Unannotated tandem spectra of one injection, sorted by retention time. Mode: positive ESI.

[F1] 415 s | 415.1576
415.1575 / 100

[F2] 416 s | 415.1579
184.0738 / 5, 415.1573 / 100

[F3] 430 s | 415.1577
415.1573 / 100

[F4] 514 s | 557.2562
555.2418 / 14, 557.2567 / 100

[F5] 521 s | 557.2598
555.2402 / 18, 557.2563 / 100

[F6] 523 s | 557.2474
184.0741 / 29, 555.2416 / 100

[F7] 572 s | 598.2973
86.0964 / 19, 125.0003 / 16, 184.0737 / 100, 185.0773 / 5

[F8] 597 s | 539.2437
184.0747 / 5, 537.2292 / 5, 539.2469 / 100

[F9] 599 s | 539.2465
537.2298 / 4, 539.2461 / 100

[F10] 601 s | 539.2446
537.2300 / 9, 539.2461 / 100

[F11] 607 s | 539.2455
184.0733 / 8, 495.2214 / 5, 537.2318 / 12, 539.2460 / 100

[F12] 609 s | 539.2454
184.0730 / 8, 537.2304 / 16, 539.2464 / 100

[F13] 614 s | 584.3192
86.0967 / 17, 125.0001 / 12, 184.0738 / 100, 185.0767 / 10, 584.3200 / 4

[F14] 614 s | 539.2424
184.0746 / 6, 537.2312 / 4, 539.2471 / 100

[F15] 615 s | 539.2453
184.0732 / 4, 537.2308 / 5, 539.2463 / 100

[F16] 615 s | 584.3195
86.0965 / 14, 104.1069 / 5, 125.0000 / 11, 184.0736 / 100, 185.0768 / 6, 584.3195 / 4

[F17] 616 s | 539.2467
184.0737 / 6, 537.2297 / 7, 539.2464 / 100

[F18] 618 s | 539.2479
184.0742 / 4, 537.2308 / 8, 539.2462 / 100

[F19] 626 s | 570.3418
86.0964 / 13, 98.9842 / 4, 104.1070 / 4, 125.0003 / 14, 184.0739 / 100, 185.0776 / 5, 570.3390 / 5

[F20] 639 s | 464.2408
71.0730 / 3, 86.0967 / 13, 125.0000 / 15, 184.0734 / 100, 185.0769 / 6

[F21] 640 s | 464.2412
86.0966 / 12, 98.9842 / 3, 104.1071 / 2, 125.0002 / 12, 184.0737 / 100, 185.0766 / 7

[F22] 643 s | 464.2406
86.0965 / 11, 104.1069 / 3, 125.0000 / 12, 184.0735 / 100, 185.0767 / 5, 464.2418 / 2

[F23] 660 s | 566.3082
86.0966 / 13, 98.9839 / 3, 104.1073 / 3, 124.9999 / 10, 184.0734 / 100, 185.0770 / 6, 343.1875 / 5

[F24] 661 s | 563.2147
86.0962 / 17, 104.1068 / 5, 125.0005 / 19, 184.0736 / 100, 227.1440 / 5, 245.1540 / 5, 319.1909 / 7

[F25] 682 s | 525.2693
184.0730 / 4, 523.2506 / 100

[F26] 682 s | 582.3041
86.0963 / 12, 104.1072 / 4, 124.9994 / 12, 184.0735 / 100, 185.0767 / 8

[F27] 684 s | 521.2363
184.0733 / 7, 261.1066 / 6, 361.1982 / 4, 521.2354 / 100

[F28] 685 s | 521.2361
145.1011 / 2, 184.0737 / 7, 261.1074 / 6, 269.1044 / 4, 270.1115 / 5, 359.1821 / 2, 521.2360 / 100

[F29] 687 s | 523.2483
184.0733 / 2, 361.2019 / 1, 401.1785 / 1, 521.2364 / 12, 523.2516 / 100

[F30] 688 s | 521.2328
184.0741 / 10, 261.1073 / 3, 521.2357 / 100

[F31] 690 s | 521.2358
184.0743 / 5, 269.1047 / 2, 359.1824 / 2, 521.2352 / 100

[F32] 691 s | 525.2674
523.2509 / 100, 525.2658 / 63

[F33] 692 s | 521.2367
184.0737 / 7, 269.1039 / 5, 293.0553 / 3, 521.2354 / 100

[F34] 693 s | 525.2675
523.2505 / 100, 525.2651 / 41

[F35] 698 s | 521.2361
86.0962 / 1, 124.9994 / 2, 184.0734 / 13, 521.2354 / 100

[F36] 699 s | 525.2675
184.0735 / 4, 269.1046 / 3, 523.2509 / 51, 525.2663 / 100

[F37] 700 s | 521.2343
86.0969 / 3, 124.9994 / 2, 184.0735 / 18, 521.2357 / 100

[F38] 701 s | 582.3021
86.0963 / 13, 104.1071 / 5, 124.9998 / 13, 184.0737 / 100

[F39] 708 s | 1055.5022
184.0343 / 3, 185.0418 / 6, 201.0372 / 7, 203.0527 / 4, 259.0791 / 6, 331.1001 / 21, 332.1037 / 3, 360.1385 / 11, 389.1427 / 3, 400.1711 / 8, 401.1419 / 43, 402.1446 / 6, 441.1716 / 6, 481.2040 / 9, 521.2361 / 8, 539.2463 / 100, 540.2501 / 26, 541.2534 / 7

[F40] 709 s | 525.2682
184.0740 / 2, 401.1795 / 2, 523.2510 / 32, 525.2670 / 100

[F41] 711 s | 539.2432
156.0395 / 13, 184.0343 / 21, 184.0734 / 11, 185.0418 / 15, 201.0379 / 32, 203.0531 / 8, 227.0894 / 8, 259.0794 / 35, 331.1009 / 62, 389.1424 / 16, 401.1422 / 100, 402.1461 / 14, 440.2018 / 16, 441.1736 / 84, 442.1778 / 21, 481.2043 / 12, 521.2355 / 28, 539.2466 / 54

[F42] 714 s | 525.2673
184.0733 / 3, 523.2512 / 19, 525.2672 / 100

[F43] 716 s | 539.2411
184.0738 / 2, 185.0426 / 10, 201.0370 / 5, 259.0795 / 5, 331.1008 / 31, 332.1045 / 3, 360.1391 / 5, 389.1427 / 7, 390.1460 / 2, 401.1425 / 100, 402.1469 / 16, 403.1473 / 4, 440.2021 / 2, 481.2050 / 30, 482.2085 / 3, 521.2368 / 8, 523.2501 / 4, 539.2463 / 19

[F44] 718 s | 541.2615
184.0739 / 9, 185.0420 / 19, 201.0379 / 13, 259.0794 / 8, 331.0997 / 71, 332.1035 / 11, 360.1387 / 12, 389.1420 / 12, 401.1420 / 100, 402.1450 / 33, 403.1486 / 8, 481.2044 / 96, 482.2068 / 29, 521.2351 / 11, 522.2384 / 8, 523.2509 / 17, 539.2457 / 21, 541.2612 / 30

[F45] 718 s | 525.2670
184.0741 / 2, 523.2505 / 32, 525.2665 / 100

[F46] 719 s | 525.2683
184.0744 / 2, 523.2512 / 39, 525.2668 / 100

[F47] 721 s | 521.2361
104.1069 / 3, 184.0736 / 9, 195.0021 / 3, 521.2356 / 100

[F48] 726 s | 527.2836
184.0739 / 5, 525.2668 / 100, 527.2805 / 36

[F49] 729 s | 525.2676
184.0739 / 3, 523.2508 / 29, 525.2667 / 100

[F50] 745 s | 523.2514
184.0741 / 3, 523.2518 / 100

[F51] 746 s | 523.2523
184.0742 / 5, 523.2516 / 100

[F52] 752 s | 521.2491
81.0702 / 4, 86.0962 / 7, 125.0005 / 3, 184.0734 / 35, 195.0031 / 100, 196.0065 / 3, 309.2424 / 13, 310.2451 / 5, 349.2344 / 4, 503.2369 / 14, 504.2413 / 4

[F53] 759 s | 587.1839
84.9594 / 11, 86.0958 / 7, 98.9752 / 15, 104.1073 / 5, 110.9756 / 6, 124.9912 / 19, 140.9857 / 6, 143.0018 / 6, 184.0730 / 49, 216.1237 / 11, 264.9693 / 15, 282.9792 / 6, 287.1322 / 10, 357.0145 / 5, 361.1688 / 5, 371.2182 / 8, 585.3367 / 6, 587.1832 / 100

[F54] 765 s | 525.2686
86.0964 / 16, 104.1078 / 5, 124.9999 / 12, 184.0736 / 100, 523.2505 / 8, 525.2664 / 63

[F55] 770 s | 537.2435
129.0555 / 6, 176.9926 / 27, 184.0731 / 10, 185.0768 / 5, 195.0032 / 100, 250.0213 / 12, 310.0429 / 5, 537.2447 / 6

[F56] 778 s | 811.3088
409.1622 / 17, 410.1650 / 3, 425.1363 / 100, 426.1393 / 24, 427.1366 / 9

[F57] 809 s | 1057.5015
86.0966 / 9, 146.9821 / 19, 206.0549 / 6, 232.0711 / 4, 261.0748 / 9, 263.1258 / 5, 347.2182 / 4, 389.2304 / 8, 405.1905 / 4, 446.1917 / 6, 486.2212 / 9, 507.2562 / 100, 508.2594 / 31, 509.2632 / 5, 513.2241 / 8, 572.2955 / 54, 573.2312 / 5, 573.2990 / 18

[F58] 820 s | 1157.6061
203.0522 / 2, 365.1052 / 3, 511.2871 / 27, 512.2898 / 8, 670.3315 / 2, 670.8337 / 3, 673.3397 / 100, 674.3433 / 35, 675.3464 / 8

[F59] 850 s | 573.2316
184.0744 / 12, 349.2353 / 42, 350.2385 / 5, 573.2301 / 100

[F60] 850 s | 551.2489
86.0964 / 3, 95.0856 / 3, 115.0362 / 2, 124.9995 / 3, 149.0209 / 4, 184.0736 / 31, 217.1955 / 8, 230.9928 / 10, 235.2055 / 12, 249.0042 / 7, 309.2418 / 3, 325.2352 / 100, 326.2384 / 17, 341.0513 / 10, 551.2479 / 5

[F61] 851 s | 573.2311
184.0728 / 9, 349.2347 / 13, 573.2314 / 100

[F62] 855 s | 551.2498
86.0964 / 5, 115.0366 / 3, 124.9997 / 5, 149.0210 / 4, 184.0735 / 45, 185.0768 / 2, 230.9935 / 12, 249.0047 / 6, 325.2351 / 100, 326.2386 / 19, 327.2416 / 2, 341.0515 / 12, 551.2488 / 6

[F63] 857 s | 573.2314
86.0964 / 5, 184.0736 / 13, 261.0740 / 3, 387.1178 / 3, 573.2303 / 100

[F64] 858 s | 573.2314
86.0962 / 3, 104.1070 / 2, 184.0740 / 13, 261.0756 / 3, 573.2308 / 100

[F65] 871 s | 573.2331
104.1069 / 5, 184.0744 / 6, 311.2581 / 15, 312.2614 / 8, 573.2321 / 100

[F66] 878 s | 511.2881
86.0966 / 3, 125.0005 / 3, 146.9822 / 2, 184.0734 / 18, 453.2001 / 2, 511.2880 / 100

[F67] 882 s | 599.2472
86.0969 / 3, 184.0738 / 12, 375.2506 / 6, 599.2464 / 100

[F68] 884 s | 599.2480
184.0731 / 13, 198.9645 / 4, 599.2467 / 100

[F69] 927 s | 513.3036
86.0965 / 5, 98.9844 / 2, 125.0000 / 7, 184.0735 / 58, 513.3034 / 100

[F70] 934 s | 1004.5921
67.0541 / 4, 86.0963 / 13, 93.0700 / 3, 95.0864 / 4, 104.1072 / 4, 109.1021 / 4, 146.9817 / 17, 309.2432 / 4, 455.2169 / 27, 456.2204 / 8, 513.3031 / 92, 514.2911 / 100, 515.2943 / 27, 516.2943 / 4, 523.2609 / 3

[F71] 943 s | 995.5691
184.0733 / 7, 195.0031 / 26, 505.2535 / 43, 506.2580 / 6, 513.3034 / 100, 514.3062 / 34, 515.3104 / 7, 516.3060 / 12

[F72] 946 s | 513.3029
86.0963 / 2, 104.1071 / 4, 124.9999 / 1, 184.0739 / 10, 513.3035 / 100

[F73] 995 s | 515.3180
86.0966 / 13, 98.9843 / 3, 124.9999 / 13, 184.0736 / 100, 515.3190 / 12

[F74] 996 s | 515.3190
71.0731 / 2, 86.0964 / 12, 98.9843 / 3, 104.1066 / 3, 124.9999 / 15, 184.0736 / 100, 515.3188 / 22

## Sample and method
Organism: Pseudo-nitzschia multistriata
Mass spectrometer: Bruker Daltonics maXis series
Study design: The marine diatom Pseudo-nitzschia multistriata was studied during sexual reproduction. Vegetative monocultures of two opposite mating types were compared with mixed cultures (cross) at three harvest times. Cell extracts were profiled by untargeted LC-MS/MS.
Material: cell pellet endo-metabolites
Medium: artificial sea water
Study: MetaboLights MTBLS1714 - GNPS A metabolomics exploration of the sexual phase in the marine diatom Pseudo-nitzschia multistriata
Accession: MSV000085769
